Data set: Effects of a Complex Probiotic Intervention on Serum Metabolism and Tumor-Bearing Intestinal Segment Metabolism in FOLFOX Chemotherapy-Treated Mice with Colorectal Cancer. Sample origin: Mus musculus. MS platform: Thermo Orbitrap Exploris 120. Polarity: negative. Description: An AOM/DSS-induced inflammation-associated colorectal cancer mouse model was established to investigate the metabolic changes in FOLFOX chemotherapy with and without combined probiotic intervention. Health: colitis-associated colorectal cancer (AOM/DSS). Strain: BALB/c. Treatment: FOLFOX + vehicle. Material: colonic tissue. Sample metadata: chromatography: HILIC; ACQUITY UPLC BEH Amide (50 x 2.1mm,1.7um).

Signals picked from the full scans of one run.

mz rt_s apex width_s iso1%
368.005 176 1.0e5 5 -
465.982 176 9.3e4 3 -
443.991 176 9.2e4 3 -
459.966 176 7.7e4 3 -
481.957 176 7.6e4 6 -
101.980 176 7.1e4 6 -
219.007 176 6.9e4 9 -
247.093 177 4.6e5 3 -
238.049 177 3.5e5 3 -
99.006 177 2.3e5 8 -
223.019 177 1.5e5 6 -
173.056 177 8.5e4 14 -
443.114 178 3.0e5 8 -
244.129 178 2.3e5 3 -
255.018 178 1.2e5 9 -
173.104 178 8.2e4 8 -
203.067 178 8.0e4 4 -
143.991 178 5.2e5 7 -
272.044 178 4.2e5 3 -
236.052 178 3.2e5 8 -
354.045 178 2.7e5 3 -
196.058 178 1.6e5 3 -
270.083 178 1.4e5 4 -
254.062 178 1.3e5 14 -
360.106 178 1.2e5 3 -
370.021 178 1.0e5 3 -
215.128 178 9.7e4 3 -
166.983 178 8.7e4 8 -
454.997 178 8.4e4 3 -
96.969 178 7.0e4 7 -
452.022 179 1.9e5 3 -
399.955 179 1.4e5 6 -
262.954 179 1.3e5 6 -
534.024 179 1.3e5 3 -
199.033 179 1.1e5 3 -
278.928 180 5.0e5 3 -
314.979 180 3.1e5 7 -
236.918 180 1.9e5 3 -
119.034 180 1.7e5 4 -
215.007 180 1.7e5 3 -
208.072 180 1.3e5 3 -
497.931 180 1.1e5 3 -
300.999 180 9.7e4 19 -
164.937 180 9.6e4 2 -
116.035 180 5.9e5 4 -
212.032 180 3.9e5 4 -
412.955 180 3.1e5 19 -
566.899 180 9.3e4 14 -
300.003 180 7.0e4 18 -
629.763 181 1.1e5 7 -
411.884 181 1.1e5 14 -
132.946 181 7.6e4 13 -
453.896 181 7.2e4 3 -
800.734 181 6.9e4 8 -
313.908 181 6.7e4 14 -
548.897 182 1.0e6 3 11
87.008 182 7.4e5 9 -
142.975 182 7.3e5 4 -
550.876 182 6.8e5 5 15
278.087 182 5.5e5 3 -
188.082 182 5.4e5 3 -
604.863 182 5.1e5 4 13
189.066 182 4.0e5 3 -
689.783 182 3.5e5 9 -
646.874 182 3.3e5 3 -
788.753 182 3.2e5 6 -
134.047 182 3.0e5 3 -
708.761 182 3.0e5 4 -
757.749 182 2.7e5 3 49
726.744 182 2.4e5 7 47
336.970 182 2.4e5 3 -
737.782 182 2.3e5 3 -
709.753 182 2.3e5 6 -
99.008 182 2.3e5 14 -
806.738 182 2.1e5 3 -
171.077 182 2.0e5 5 -
119.017 182 2.0e5 3 -
824.720 182 2.0e5 4 41
756.757 182 2.0e5 3 -
739.764 182 1.8e5 3 -
982.720 182 1.7e5 3 -
434.946 182 1.6e5 4 -
214.048 182 1.6e5 3 -
924.682 182 1.6e5 5 51
307.122 182 1.6e5 3 -
260.077 182 1.5e5 12 -
148.040 182 1.5e5 7 -
639.806 182 1.5e5 3 -
706.775 182 1.5e5 3 -
352.212 182 1.4e5 3 -
638.810 182 1.4e5 3 -
789.743 182 1.3e5 7 -
630.767 182 1.3e5 8 -
147.946 182 1.3e5 3 -
161.035 182 1.3e5 3 -
1024.643 182 1.2e5 4 -
709.260 182 1.1e5 4 -
353.208 182 1.0e5 5 -
454.898 182 9.8e4 4 -
768.812 182 9.8e4 12 -
611.782 182 9.3e4 4 -
660.270 182 9.1e4 7 -
172.985 182 8.9e4 4 -
608.909 182 8.6e4 14 -
510.883 182 8.5e4 4 -
190.035 182 8.4e4 3 -
110.024 182 8.1e4 69 -
877.678 182 7.7e4 3 -
1007.649 182 7.7e4 3 -
166.061 182 7.5e4 16 -
776.727 182 7.4e4 3 -
909.181 182 7.2e4 5 -
127.026 182 6.9e4 8 -
197.056 182 6.8e4 5 -
784.786 182 8.9e5 4 22
648.851 182 8.2e5 5 17
786.767 182 6.3e5 4 36
884.742 182 3.4e5 3 -
452.899 182 3.3e5 4 -
690.786 182 3.1e5 7 46
886.725 182 3.0e5 4 36
659.774 182 2.6e5 5 -
707.769 182 2.6e5 4 -
882.762 182 2.4e5 3 -
658.779 182 2.4e5 5 -
758.744 182 2.3e5 5 65
807.730 182 2.2e5 4 63
888.709 182 2.1e5 7 -
187.001 182 2.0e5 4 -
984.701 182 1.9e5 4 -
742.777 182 1.8e5 5 -
857.710 182 1.8e5 3 -
738.774 182 1.7e5 3 68
238.993 182 1.7e5 7 -
826.706 182 1.6e5 7 -
855.727 182 1.6e5 3 -
856.717 182 1.6e5 3 -
906.697 182 1.5e5 3 81
736.789 182 1.4e5 3 -
746.825 182 1.4e5 5 -
858.701 182 1.4e5 4 -
805.745 182 1.4e5 5 -
657.788 182 1.3e5 4 -
744.774 182 1.3e5 5 -
609.792 182 1.3e5 5 -
608.800 182 1.2e5 4 -
988.670 182 1.2e5 4 -
905.706 182 1.2e5 3 -
928.647 182 1.2e5 5 -
679.741 182 1.2e5 6 -
379.224 182 1.1e5 4 -
1026.627 182 1.1e5 4 -
859.692 182 1.1e5 5 57
412.906 182 1.0e5 3 -
377.208 182 1.0e5 3 -
708.268 182 1.0e5 3 -
827.696 182 9.8e4 6 -
592.831 182 9.8e4 3 -
922.697 182 9.5e4 3 -
97.978 182 9.2e4 3 -
876.687 182 9.2e4 3 -
710.251 182 9.0e4 5 -
212.957 182 9.0e4 7 -
401.208 182 8.6e4 3 -
659.282 182 8.0e4 5 -
840.755 182 8.0e4 5 -
910.667 182 7.9e4 4 -
237.061 182 7.5e4 22 -
878.669 182 7.0e4 3 -
672.835 182 6.9e4 9 -
155.021 183 1.1e6 8 4
75.008 183 7.2e5 13 -
688.788 183 5.0e5 8 -
644.799 183 2.8e5 9 -
137.996 183 2.4e5 11 -
660.768 183 2.2e5 6 -
986.682 183 1.8e5 5 -
710.742 183 1.5e5 5 58
678.748 183 1.3e5 5 -
890.689 183 1.3e5 6 -
778.709 183 1.1e5 5 48
494.853 183 1.1e5 7 -
740.758 183 1.1e5 5 -
640.796 183 1.1e5 4 -
202.938 183 1.0e5 4 -
976.647 183 9.1e4 3 98
777.718 183 8.7e4 5 -
253.130 183 8.6e4 3 -
1027.614 183 8.5e4 4 -
396.875 183 8.3e4 9 -
700.772 183 7.7e4 9 -
1029.601 183 6.9e4 3 -
158.970 184 7.1e5 9 -
114.980 184 4.5e5 10 -
548.820 184 2.1e5 9 -
646.797 184 1.7e5 7 -
828.685 184 1.6e5 7 52
661.758 184 1.3e5 7 42
790.733 184 1.3e5 7 -
729.719 184 1.3e5 7 -
610.783 184 1.2e5 8 -
692.759 184 9.6e4 11 -
779.699 184 8.6e4 5 -
780.692 184 7.4e4 7 -
448.845 184 1.0e6 11 9
546.822 184 4.6e5 9 -
628.767 184 3.4e5 9 -
117.954 184 2.4e5 11 -
532.790 184 1.9e5 7 -
160.949 184 1.7e5 9 -
116.959 184 1.2e5 9 -
830.666 184 1.2e5 8 -
731.701 184 9.7e4 8 -
632.747 184 8.7e4 7 -
930.629 184 8.5e4 6 -
611.776 184 8.5e4 4 -
929.641 184 7.9e4 3 -
832.653 184 7.1e4 4 -
892.677 184 7.0e4 7 -
432.814 185 7.5e5 7 7
530.791 185 4.7e5 7 -
492.834 185 4.6e5 10 -
590.810 185 4.5e5 9 -
394.858 185 4.2e5 9 -
244.093 185 3.1e5 3 -
630.747 185 1.6e5 9 -
592.789 185 1.3e5 5 51
434.793 185 1.3e5 6 -
532.768 185 1.3e5 5 -
691.764 185 1.2e5 5 -
680.734 185 1.1e5 6 67
631.742 185 1.1e5 9 -
390.803 185 1.1e5 7 -
732.696 185 9.2e4 5 -
681.722 185 8.5e4 5 75
159.077 186 4.3e5 3 -
592.811 186 2.4e5 10 46
494.833 186 1.9e5 11 -
292.827 186 1.6e5 7 -
360.105 186 1.3e5 5 -
159.029 186 1.0e5 19 -
396.837 186 1.0e5 7 -
760.720 186 9.7e4 4 -
828.821 186 8.1e4 12 -
662.251 186 7.0e4 4 -
160.968 186 7.0e4 10 -
140.970 186 6.9e4 10 -
252.892 186 1.0e6 10 -
591.807 186 3.2e5 12 -
238.858 186 2.7e5 10 -
396.856 186 1.6e5 10 -
509.861 186 1.5e5 12 -
102.056 186 1.4e5 5 -
690.909 186 9.0e4 14 -
651.825 186 7.3e4 13 -
651.783 186 6.7e4 5 -
72.993 187 3.4e5 12 -
254.890 187 2.4e5 10 -
189.087 187 2.1e5 3 -
495.829 187 1.3e5 9 -
549.797 187 9.3e4 8 -
770.789 187 8.4e4 10 -
298.879 187 7.7e4 8 -
105.019 187 7.0e4 17 -
159.965 188 1.0e6 17 -
233.077 188 4.8e5 3 -
493.830 188 3.2e5 10 -
296.882 188 2.9e5 10 -
161.944 188 2.9e5 10 -
181.014 188 2.2e5 13 -
451.820 188 1.8e5 9 -
416.840 188 1.6e5 12 -
730.843 188 1.4e5 14 26
337.812 188 1.3e5 9 -
397.852 188 1.1e5 10 -
494.813 188 1.0e5 7 -
435.788 188 9.8e4 9 -
612.794 188 9.6e4 9 -
161.963 188 8.9e4 17 -
453.818 188 7.1e4 9 -
395.853 188 3.9e5 10 -
353.843 188 3.2e5 10 -
592.932 188 2.2e5 13 30
670.835 188 2.0e5 14 -
297.876 188 1.9e5 12 -
514.816 188 1.2e5 10 -
355.841 188 1.2e5 8 -
468.922 188 1.0e5 17 -
495.809 188 7.9e4 9 -
304.114 189 4.6e5 3 -
572.858 189 3.2e5 12 13
510.933 189 1.7e5 17 -
672.813 189 9.3e4 8 -
255.866 189 9.1e4 10 -
628.824 189 8.8e4 10 -
588.889 189 7.0e4 14 -
167.021 190 7.3e5 3 -
432.871 190 2.8e5 11 -
171.066 190 1.8e5 6 -
530.848 190 1.6e5 10 -
632.869 190 1.2e5 11 29
434.869 190 8.6e4 10 -
474.882 191 4.4e5 11 10
490.913 191 2.3e5 16 -
575.833 191 1.5e5 8 32
174.040 191 1.1e5 5 -
175.072 191 1.0e5 4 -
173.944 191 1.0e5 17 -
673.810 191 9.9e4 8 -
574.834 191 8.8e4 10 -
476.860 191 7.1e4 11 -
376.905 191 6.2e5 12 -
494.956 191 4.5e5 12 -
392.936 191 2.0e5 20 -
378.903 191 1.3e5 12 -
336.892 191 9.1e4 11 -
493.887 191 8.9e4 9 -
215.103 191 8.8e4 3 -
654.862 191 7.5e4 11 -
130.050 191 6.7e4 15 -
496.953 192 1.5e5 11 -
370.945 192 7.2e4 13 -
196.001 192 6.9e4 6 -
334.894 193 4.5e5 11 -
236.918 193 3.2e5 11 -
515.101 193 3.1e5 3 -
318.863 193 2.2e5 11 -
477.856 193 1.6e5 9 21
220.886 193 1.5e5 11 -
294.959 193 1.3e5 13 -
227.066 193 1.1e5 9 -
164.937 193 1.0e5 13 -
435.846 193 8.7e4 10 -
395.910 193 8.7e4 9 -
714.870 193 8.0e4 9 -
278.928 193 6.8e5 11 6
396.979 193 4.4e5 19 24
205.082 193 3.4e5 3 -
163.024 193 2.4e5 8 -
379.879 193 2.2e5 9 -
337.869 193 1.4e5 9 -
556.885 193 1.3e5 9 -
616.895 193 8.7e4 8 -
415.930 193 7.3e4 9 -
207.050 193 6.7e4 9 -
193.985 194 6.7e5 3 -
264.040 194 2.0e5 4 -
514.874 194 8.1e4 8 -
559.859 194 8.0e4 7 -
180.066 194 6.9e4 15 -
185.093 195 2.2e5 3 -
576.959 195 1.6e5 9 -
474.939 195 1.3e5 9 -
497.931 195 1.3e5 9 -
130.014 195 1.3e5 4 -
86.024 195 1.2e5 5 -
230.965 195 7.8e4 3 -
246.013 195 7.6e4 4 -
452.948 195 7.3e4 7 -
219.977 196 2.1e5 7 -
174.992 196 1.3e5 11 -
281.903 196 1.3e5 9 -
203.999 196 1.2e5 7 -
481.957 196 1.0e5 6 -
214.991 196 7.8e4 4 -
359.013 196 7.6e4 6 -
173.104 196 7.0e4 10 -
196.994 196 6.8e4 19 -
172.025 196 5.9e5 4 -
306.039 196 4.8e5 4 -
145.061 196 3.5e5 4 -
478.982 196 3.0e5 8 23
199.035 196 2.4e5 4 -
458.908 196 2.1e5 8 -
363.905 196 1.5e5 5 -
96.969 196 1.4e5 9 -
416.897 196 1.3e5 7 -
235.953 196 1.3e5 5 -
230.039 196 1.2e5 4 -
399.954 196 1.0e5 8 -
240.035 196 9.5e4 9 -
461.883 196 9.4e4 7 -
383.980 196 7.1e4 5 -
187.097 197 6.3e5 4 -
254.015 197 6.1e5 6 5
360.931 197 4.5e5 6 -
283.028 197 4.1e5 7 19
381.005 197 3.5e5 7 16
415.230 197 2.6e5 3 -
318.921 197 2.4e5 5 -
376.962 197 2.4e5 5 -
560.985 197 1.4e5 5 -
418.973 197 1.0e5 6 -
166.983 197 9.8e4 9 -
379.937 197 8.5e4 5 -
294.178 197 8.5e4 14 -
543.885 197 7.5e4 4 -
262.954 198 8.4e5 4 -
344.957 198 7.5e5 3 -
360.988 198 6.1e5 3 -
